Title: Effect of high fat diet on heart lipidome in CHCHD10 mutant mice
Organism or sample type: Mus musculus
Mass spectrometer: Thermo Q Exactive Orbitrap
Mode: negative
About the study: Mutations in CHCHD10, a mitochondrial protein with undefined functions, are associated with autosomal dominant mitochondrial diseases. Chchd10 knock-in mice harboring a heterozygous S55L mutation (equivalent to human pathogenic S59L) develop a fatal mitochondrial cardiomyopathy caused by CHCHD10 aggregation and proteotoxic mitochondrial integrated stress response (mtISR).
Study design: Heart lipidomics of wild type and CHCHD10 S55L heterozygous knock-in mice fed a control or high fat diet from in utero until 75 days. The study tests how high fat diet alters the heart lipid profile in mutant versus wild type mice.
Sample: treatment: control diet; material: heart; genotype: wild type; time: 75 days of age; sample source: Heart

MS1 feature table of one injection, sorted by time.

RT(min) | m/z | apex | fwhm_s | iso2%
14.86 | 902.5296 | 2.2e5 | 8 | -
14.86 | 996.6705 | 1.8e5 | 13 | 24
14.86 | 964.5395 | 7.8e4 | 13 | 52
14.86 | 1071.5101 | 6.8e4 | 15 | -
14.86 | 830.4949 | 6.8e4 | 13 | -
14.86 | 1039.5026 | 4.6e4 | 9 | -
14.88 | 935.5369 | 4.2e5 | 13 | -
14.88 | 934.5220 | 2.7e5 | 12 | -
14.88 | 980.5187 | 2.5e5 | 12 | -
14.88 | 995.5082 | 1.5e5 | 13 | 58
14.88 | 1048.5068 | 1.4e5 | 12 | 21
14.88 | 970.5186 | 8.6e4 | 10 | -
14.88 | 695.4659 | 8.1e4 | 16 | -
14.88 | 976.5055 | 7.4e4 | 14 | -
14.88 | 991.6395 | 6.0e4 | 9 | -
14.88 | 782.5338 | 4.4e4 | 15 | -
14.90 | 944.5100 | 1.7e5 | 12 | -
14.90 | 1002.5097 | 8.9e4 | 14 | -
14.90 | 1063.4905 | 5.3e4 | 10 | -
14.92 | 720.4905 | 2.0e5 | 19 | -
14.92 | 989.4919 | 9.0e4 | 14 | -
14.92 | 1038.5019 | 7.7e4 | 15 | -
14.94 | 896.5367 | 9.7e4 | 10 | -
14.98 | 719.4873 | 4.1e5 | 20 | -
14.98 | 945.5674 | 1.6e5 | 14 | -
14.98 | 893.5694 | 1.2e5 | 17 | -
14.98 | 961.5487 | 5.6e4 | 18 | -
14.98 | 820.5154 | 4.5e4 | 13 | -
14.98 | 870.5384 | 4.5e4 | 38 | -
14.99 | 862.5614 | 5.6e5 | 17 | 24
14.99 | 1592.0687 | 2.8e5 | 12 | 50
14.99 | 895.5344 | 1.7e5 | 14 | -
14.99 | 873.4921 | 1.3e5 | 15 | -
14.99 | 930.5454 | 6.6e4 | 9 | -
15.01 | 808.5500 | 1.4e5 | 12 | -
15.01 | 473.2823 | 7.7e4 | 14 | -
15.01 | 710.4775 | 7.3e4 | 13 | -
15.01 | 787.5726 | 6.2e4 | 12 | -
15.01 | 1012.5504 | 5.9e4 | 14 | -
15.01 | 651.9507 | 4.7e4 | 10 | -
15.03 | 944.5628 | 2.7e5 | 15 | -
15.03 | 938.4573 | 1.2e5 | 15 | -
15.03 | 1566.0549 | 8.1e4 | 9 | -
15.03 | 628.5276 | 7.2e4 | 10 | -
15.03 | 1046.4253 | 6.1e4 | 3 | -
15.03 | 1595.0768 | 6.1e4 | 10 | -
15.05 | 526.4475 | 4.0e5 | 12 | -
15.05 | 844.4667 | 3.1e5 | 15 | 54
15.05 | 884.4845 | 3.1e5 | 14 | -
15.05 | 870.4698 | 3.1e5 | 14 | -
15.05 | 527.4522 | 2.3e5 | 12 | -
15.05 | 868.5315 | 2.0e5 | 16 | -
15.05 | 973.4422 | 1.2e5 | 13 | 54
15.05 | 1542.0545 | 1.2e5 | 12 | 70
15.05 | 837.4912 | 9.5e4 | 12 | -
15.05 | 956.4615 | 7.5e4 | 14 | -
15.05 | 973.5921 | 7.5e4 | 10 | -
15.05 | 887.4614 | 7.5e4 | 15 | -
15.05 | 787.0947 | 5.3e4 | 5 | -
15.05 | 977.4361 | 4.5e4 | 9 | -
15.07 | 916.4660 | 3.6e5 | 14 | 20
15.07 | 849.5045 | 3.2e5 | 14 | 10
15.07 | 1596.0022 | 2.6e5 | 10 | 47
15.07 | 984.4537 | 1.8e5 | 15 | 15
15.07 | 892.5309 | 1.5e5 | 25 | -
15.07 | 516.4187 | 1.4e5 | 12 | -
15.07 | 906.4671 | 1.4e5 | 15 | -
15.07 | 934.4377 | 1.3e5 | 15 | 63
15.07 | 932.4406 | 1.2e5 | 13 | -
15.07 | 991.4769 | 1.1e5 | 15 | -
15.07 | 931.4386 | 1.0e5 | 11 | -
15.07 | 866.5468 | 6.1e4 | 16 | -
15.07 | 968.4763 | 4.6e4 | 13 | -
15.09 | 543.4379 | 3.8e5 | 12 | 11
15.09 | 1476.0640 | 6.7e4 | 5 | -
15.09 | 1002.4264 | 6.3e4 | 16 | -
15.09 | 594.4350 | 5.8e4 | 8 | -
15.09 | 995.5732 | 4.5e4 | 12 | -
15.11 | 1007.4599 | 9.0e4 | 11 | -
15.11 | 1045.4218 | 6.7e4 | 6 | -
15.11 | 1058.4588 | 5.9e4 | 11 | -
15.11 | 750.5404 | 5.7e4 | 11 | -
15.13 | 990.4688 | 2.2e5 | 15 | -
15.13 | 939.4727 | 2.2e5 | 15 | 15
15.13 | 758.4981 | 1.5e5 | 13 | -
15.13 | 834.5659 | 1.1e5 | 16 | -
15.13 | 812.4860 | 1.1e5 | 11 | -
15.13 | 765.5769 | 9.2e4 | 12 | -
15.13 | 912.4535 | 8.8e4 | 14 | 45
15.13 | 900.4902 | 8.2e4 | 15 | -
15.13 | 1052.4404 | 6.7e4 | 13 | -
15.13 | 778.5030 | 6.4e4 | 11 | -
15.13 | 1006.4433 | 5.7e4 | 16 | -
15.13 | 1000.4277 | 4.9e4 | 15 | -
15.13 | 1041.4290 | 4.9e4 | 15 | -
15.13 | 1069.4256 | 4.8e4 | 7 | -
15.15 | 832.5143 | 2.4e5 | 15 | -
15.15 | 764.5243 | 1.3e5 | 16 | -
15.15 | 871.5339 | 1.1e5 | 11 | -
15.15 | 888.4640 | 4.7e4 | 6 | -
15.17 | 795.5184 | 4.7e5 | 13 | 16
15.17 | 894.5867 | 9.5e4 | 11 | -
15.17 | 863.5079 | 5.5e4 | 6 | -
15.17 | 1524.0080 | 4.9e4 | 8 | -
15.23 | 900.5766 | 4.6e5 | 18 | -
15.23 | 804.4808 | 2.8e5 | 13 | 11
15.23 | 821.4721 | 8.5e4 | 9 | -
15.23 | 968.5629 | 6.1e4 | 11 | -
15.23 | 835.5696 | 5.9e4 | 13 | -
15.25 | 901.5098 | 8.1e4 | 9 | -
15.25 | 806.5345 | 4.9e4 | 12 | -
15.27 | 784.5142 | 1.8e5 | 18 | -
15.27 | 1569.0730 | 8.8e4 | 16 | -
15.27 | 776.5243 | 7.3e4 | 13 | -
15.27 | 960.5263 | 5.8e4 | 11 | -
15.27 | 976.4915 | 5.1e4 | 14 | -
15.29 | 823.5503 | 8.9e4 | 13 | -
15.31 | 978.5081 | 6.6e4 | 11 | -
15.31 | 1041.4910 | 5.2e4 | 9 | 67
15.31 | 1092.4924 | 4.7e4 | 14 | -
15.33 | 816.5328 | 4.6e5 | 14 | 43
15.33 | 962.5354 | 4.1e5 | 16 | 81
15.33 | 911.5374 | 2.9e5 | 14 | -
15.33 | 858.5654 | 2.8e5 | 13 | -
15.33 | 766.5365 | 2.2e5 | 12 | 9
15.33 | 820.5125 | 1.8e5 | 13 | -
15.33 | 878.5315 | 1.8e5 | 14 | -
15.33 | 886.5157 | 1.8e5 | 13 | 32
15.33 | 956.5183 | 1.6e5 | 17 | 103
15.33 | 1030.5241 | 1.1e5 | 13 | -
15.33 | 1024.5062 | 1.1e5 | 14 | 74
15.33 | 1568.0672 | 9.4e4 | 13 | -
15.33 | 946.5198 | 5.8e4 | 14 | -
15.33 | 973.4983 | 5.2e4 | 12 | -
15.33 | 782.5351 | 4.8e4 | 9 | -
15.33 | 870.5856 | 4.7e4 | 19 | -
15.33 | 206.8928 | 4.7e4 | 10 | -
15.35 | 910.5181 | 1.5e5 | 14 | -
15.35 | 979.5254 | 1.1e5 | 18 | 94
15.35 | 974.4904 | 9.2e4 | 10 | -
15.35 | 1047.5111 | 6.5e4 | 13 | -
15.35 | 943.5486 | 6.5e4 | 9 | -
15.35 | 952.5098 | 6.2e4 | 10 | -
15.35 | 969.4917 | 6.1e4 | 10 | 75
15.35 | 967.6397 | 6.0e4 | 8 | -
15.35 | 1014.5002 | 5.5e4 | 12 | -
15.36 | 826.4794 | 9.3e4 | 12 | -
15.36 | 948.5219 | 6.7e4 | 13 | -
15.36 | 954.5064 | 6.2e4 | 15 | -
15.36 | 207.1432 | 6.2e4 | 10 | -
15.36 | 347.0396 | 5.6e4 | 46 | -
15.38 | 913.5407 | 3.3e5 | 14 | 18
15.38 | 790.5401 | 2.1e5 | 13 | -
15.38 | 828.4811 | 1.7e5 | 15 | -
15.38 | 972.6694 | 9.2e4 | 13 | -
15.38 | 819.5342 | 8.7e4 | 15 | -
15.38 | 774.5054 | 6.4e4 | 10 | -
15.38 | 1049.5121 | 5.3e4 | 12 | -
15.38 | 1013.4949 | 5.2e4 | 16 | -
15.40 | 1032.5278 | 8.8e4 | 13 | -
15.40 | 880.5345 | 7.9e4 | 13 | -
15.42 | 972.4936 | 5.8e4 | 15 | -
15.42 | 362.8750 | 5.2e4 | 7 | -
15.44 | 928.5298 | 1.3e5 | 13 | -
15.44 | 1575.0711 | 1.2e5 | 9 | 69
15.46 | 836.5226 | 2.8e5 | 10 | -
15.46 | 926.5921 | 2.7e5 | 14 | 20
15.46 | 1527.0639 | 2.1e5 | 10 | 45
15.46 | 847.5503 | 5.9e4 | 22 | -
15.46 | 1595.0488 | 5.7e4 | 11 | -
15.46 | 945.5669 | 5.7e4 | 12 | -
15.48 | 881.4781 | 4.7e5 | 12 | 14
15.48 | 909.5508 | 3.5e5 | 13 | -
15.48 | 875.4606 | 2.0e5 | 12 | 20
15.48 | 686.4776 | 9.4e4 | 13 | -
15.48 | 1533.0172 | 5.4e4 | 14 | 67
15.48 | 892.4530 | 5.0e4 | 12 | -
15.48 | 923.4866 | 4.8e4 | 6 | -
15.50 | 1492.0124 | 2.8e5 | 8 | 46
15.50 | 803.4619 | 2.5e5 | 13 | 33
15.50 | 949.4650 | 1.5e5 | 12 | -
15.50 | 898.4657 | 1.4e5 | 11 | -
15.50 | 843.4792 | 1.4e5 | 12 | -
15.50 | 845.4264 | 1.2e5 | 13 | -
15.50 | 1513.9897 | 1.1e5 | 9 | 40
15.50 | 897.4550 | 1.0e5 | 8 | -
15.50 | 844.4224 | 9.5e4 | 9 | -
15.50 | 886.4329 | 9.3e4 | 11 | 50
15.50 | 808.5510 | 8.3e4 | 14 | -
15.50 | 746.4504 | 5.5e4 | 8 | -
15.50 | 937.5315 | 5.1e4 | 9 | -
15.50 | 746.5624 | 4.8e4 | 6 | -
15.50 | 1554.9975 | 4.7e4 | 11 | -
15.52 | 763.5612 | 3.9e5 | 13 | 14
15.52 | 829.4640 | 1.3e5 | 12 | -
15.52 | 943.4474 | 9.0e4 | 12 | -
15.52 | 865.4615 | 8.1e4 | 14 | -
15.52 | 966.4579 | 6.9e4 | 25 | -
15.52 | 840.4252 | 5.3e4 | 6 | -
15.52 | 912.4098 | 4.8e4 | 11 | -
